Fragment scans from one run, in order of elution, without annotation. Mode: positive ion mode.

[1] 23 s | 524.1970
strong (>30%): 182.081 165.054 136.075
medium (5-30%): 123.043 183.084 147.044 166.057 137.078 137.045 119.049

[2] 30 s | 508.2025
strong (>30%): 166.086 120.080
medium (5-30%): 167.088 121.084 149.058
weak (<5%): 131.049

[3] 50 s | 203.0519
strong (>30%): 146.059 118.064 143.072 132.080 144.078
medium (5-30%): 115.053 130.063 170.059 142.062 159.089 117.057 188.067 155.060 147.063 155.082 119.063 128.045
weak (<5%): 99.051 160.077

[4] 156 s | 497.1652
strong (>30%): 497.164
medium (5-30%): 317.084 131.051

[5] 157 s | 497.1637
strong (>30%): 497.164
medium (5-30%): 317.082
weak (<5%): 160.076 131.048 202.062

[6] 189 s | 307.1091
strong (>30%): 251.091
medium (5-30%): 175.039 207.065 147.044 119.049 176.069 204.010 252.093 248.036
weak (<5%): 164.047 236.065 130.064 158.060 148.075

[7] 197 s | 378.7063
strong (>30%): 243.087 377.146
medium (5-30%): 216.075 172.087 244.087 110.072 120.080 198.064
weak (<5%): 129.104 200.084 263.137 86.096 193.096 157.105 166.058 182.103

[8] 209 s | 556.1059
strong (>30%): 162.036
medium (5-30%): 127.038 163.036 245.112 159.028 145.049 410.093 211.144 129.104 85.029
weak (<5%): 183.145 147.025 164.035 554.282 109.028 136.075 231.048 171.109

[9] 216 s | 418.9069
strong (>30%): 205.038 187.028
medium (5-30%): 169.018 299.081 110.071 151.007 249.099 221.104 378.138 187.002 206.045 86.098 281.068 300.079 415.273
weak (<5%): 188.028 176.082 120.080 223.051 379.139 170.020 136.077 243.123 197.125 250.101 141.020 209.028

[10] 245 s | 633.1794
strong (>30%): 633.179
medium (5-30%): 331.101 303.084 304.089
weak (<5%): 631.169 325.072 483.109 476.116 332.105 153.017 305.090 484.121 630.325 120.079 86.098 136.074 177.057 589.225 213.160 631.324 185.126 183.077 503.085 143.115 212.137 129.055 126.054 545.270

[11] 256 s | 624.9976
strong (>30%): 622.029
medium (5-30%): 623.032 540.006
weak (<5%): 477.989 558.016

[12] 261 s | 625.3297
strong (>30%): 622.029
medium (5-30%): 623.032 540.004
weak (<5%): 558.016 477.988

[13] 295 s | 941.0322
strong (>30%): 292.129 421.171 941.033 136.075 181.097
medium (5-30%): 730.382 441.307 183.149 730.948 211.145 258.107 231.170 169.131 197.128 825.963 882.498 422.176 617.284 731.456 826.462 264.131 275.099 731.375 293.132 795.978 882.998 326.174 826.953

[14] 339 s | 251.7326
strong (>30%): 133.064
medium (5-30%): 105.071 134.068 209.154
weak (<5%): 106.072

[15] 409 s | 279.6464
strong (>30%): 184.072 104.107
medium (5-30%): 198.968 124.999 216.978 136.931 131.001 180.958 112.991 149.012 172.951 228.978 139.031 154.941 190.962 162.947 86.097 210.965 240.101 185.077 244.026 258.041
weak (<5%): 166.063 181.027 118.920 163.016 246.989 105.109

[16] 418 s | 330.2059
strong (>30%): 135.043
medium (5-30%): 149.058 161.058 131.045 330.206 136.047 199.108 208.172 159.081
weak (<5%): 157.067 229.119 136.931

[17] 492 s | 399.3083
strong (>30%): 399.309
medium (5-30%): 175.014 231.076 339.221
weak (<5%): 357.228 331.220

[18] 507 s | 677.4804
strong (>30%): 677.479
weak (<5%): 184.073 675.426 578.536 577.522

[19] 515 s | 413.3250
strong (>30%): 413.324 337.205
medium (5-30%): 319.190 338.216 125.000 339.214 86.097 355.211 163.015
weak (<5%): 184.075 359.252 341.236 357.226 360.249

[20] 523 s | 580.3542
strong (>30%): 580.350
medium (5-30%): 309.278 337.203 310.279 506.355 577.513

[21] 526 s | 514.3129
strong (>30%): 514.313
medium (5-30%): 309.281

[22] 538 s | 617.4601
strong (>30%): 617.460 540.007
medium (5-30%): 558.016 477.987 475.991 455.983 393.972 413.975 415.975 331.955
weak (<5%): 351.959 457.980 269.941 414.960 495.999 290.925 287.950 353.962 354.940 475.943 395.964 333.945 125.989 291.939 477.910 541.006 559.028 269.998

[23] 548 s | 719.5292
strong (>30%): 719.527
medium (5-30%): 184.073 579.538
weak (<5%): 577.517 580.535 575.505 581.535

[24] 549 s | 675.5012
strong (>30%): 675.502
weak (<5%): 577.521 184.067 575.501

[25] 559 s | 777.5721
strong (>30%): 777.571
medium (5-30%): 184.072
weak (<5%): 146.980 599.498 723.490 577.519 185.077 591.536 457.231 774.597 633.568

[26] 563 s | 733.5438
strong (>30%): 733.544 184.072
weak (<5%): 589.561 185.075

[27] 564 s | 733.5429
strong (>30%): 733.544 184.073
weak (<5%): 589.555 185.077

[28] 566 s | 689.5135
strong (>30%): 689.516
weak (<5%): 262.254 506.455 177.090

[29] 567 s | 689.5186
strong (>30%): 689.518
weak (<5%): 262.252 177.091

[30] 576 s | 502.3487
strong (>30%): 499.397 500.401
medium (5-30%): 502.342 370.329 499.319

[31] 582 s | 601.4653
strong (>30%): 601.465

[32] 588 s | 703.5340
strong (>30%): 703.534
weak (<5%): 184.073 603.536 604.543 339.289 451.385

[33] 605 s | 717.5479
strong (>30%): 717.549 536.503
medium (5-30%): 537.509 554.514 282.280 184.074 272.259 555.516 538.511 264.265 518.497
weak (<5%): 247.242 556.522 300.288 577.521 579.531 575.510

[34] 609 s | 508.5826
strong (>30%): 508.584
weak (<5%): 506.559

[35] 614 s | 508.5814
strong (>30%): 508.582
weak (<5%): 506.528

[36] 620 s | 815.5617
strong (>30%): 184.073 815.559 207.998
medium (5-30%): 605.553 185.077 812.618 812.545 606.556 813.624
weak (<5%): 813.518 631.558 629.547

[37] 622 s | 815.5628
strong (>30%): 184.073 815.558 207.998
medium (5-30%): 812.617 813.618 605.551 606.552 185.074 813.551 812.547
weak (<5%): 629.547 631.565 632.565 447.300

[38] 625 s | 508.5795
strong (>30%): 508.582
medium (5-30%): 492.546

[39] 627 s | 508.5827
strong (>30%): 508.581
medium (5-30%): 492.546

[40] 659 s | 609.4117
strong (>30%): 609.410
medium (5-30%): 447.296 607.544

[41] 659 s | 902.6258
strong (>30%): 902.622
medium (5-30%): 326.057 736.482
weak (<5%): 621.413 157.107 505.326 693.452 175.137 900.284 186.126 737.514 447.295 117.088 899.616 900.628 762.522

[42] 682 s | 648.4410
strong (>30%): 648.442
medium (5-30%): 365.103 389.257
weak (<5%): 621.409 380.251 645.531 496.321 554.868

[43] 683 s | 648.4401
strong (>30%): 648.438
medium (5-30%): 389.248
weak (<5%): 563.385 409.762 409.265 380.245 447.299 621.418 487.342

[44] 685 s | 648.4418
strong (>30%): 648.441
weak (<5%): 621.416 447.293 505.338 438.290 645.494 467.806 380.245 409.764 351.232 632.085

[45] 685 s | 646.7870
strong (>30%): 643.765 643.429 409.275 563.382 496.328 621.416 447.284 505.349 365.105 244.167 632.423 380.245 467.812

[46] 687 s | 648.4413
strong (>30%): 648.440
medium (5-30%): 447.289
weak (<5%): 409.274 505.336 365.107 563.376 117.090 389.244 467.312 621.422 622.425 313.195 632.088 351.219 632.424

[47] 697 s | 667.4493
strong (>30%): 667.452
medium (5-30%): 651.775 394.241
weak (<5%): 389.261 394.744

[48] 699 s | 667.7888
strong (>30%): 667.788
medium (5-30%): 481.299
weak (<5%): 651.432 621.414 475.284 622.036 651.783 652.109 342.222 447.292 389.255 423.260 568.875 417.246 591.365 467.310 452.789

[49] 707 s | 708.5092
strong (>30%): 607.393 551.328 663.454 495.266 608.395 664.457 552.331
medium (5-30%): 496.271 439.204 665.458 609.397 553.337 497.274

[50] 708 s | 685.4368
strong (>30%): 685.437

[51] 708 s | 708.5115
strong (>30%): 607.391 551.329 663.453 495.266 608.397 664.459 552.334
medium (5-30%): 496.270 665.458 439.203 609.400 553.338
weak (<5%): 497.275 440.209

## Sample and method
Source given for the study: food metagenome
Mass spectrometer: maXis
Study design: Global FoodOmics survey of thousands of food and beverage samples, ethanol-extracted and profiled by untargeted LC-MS/MS. It includes a cider fermentation time series of apple juice and skin sampled over fermentation days across orchards and apple varieties.
Material: food
Extract: ethanol-water
Method: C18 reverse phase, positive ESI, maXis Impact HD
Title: GFOP - Food - Plate1-26;28
Keywords: Food, Global FoodOmics, GFOP, Beverage
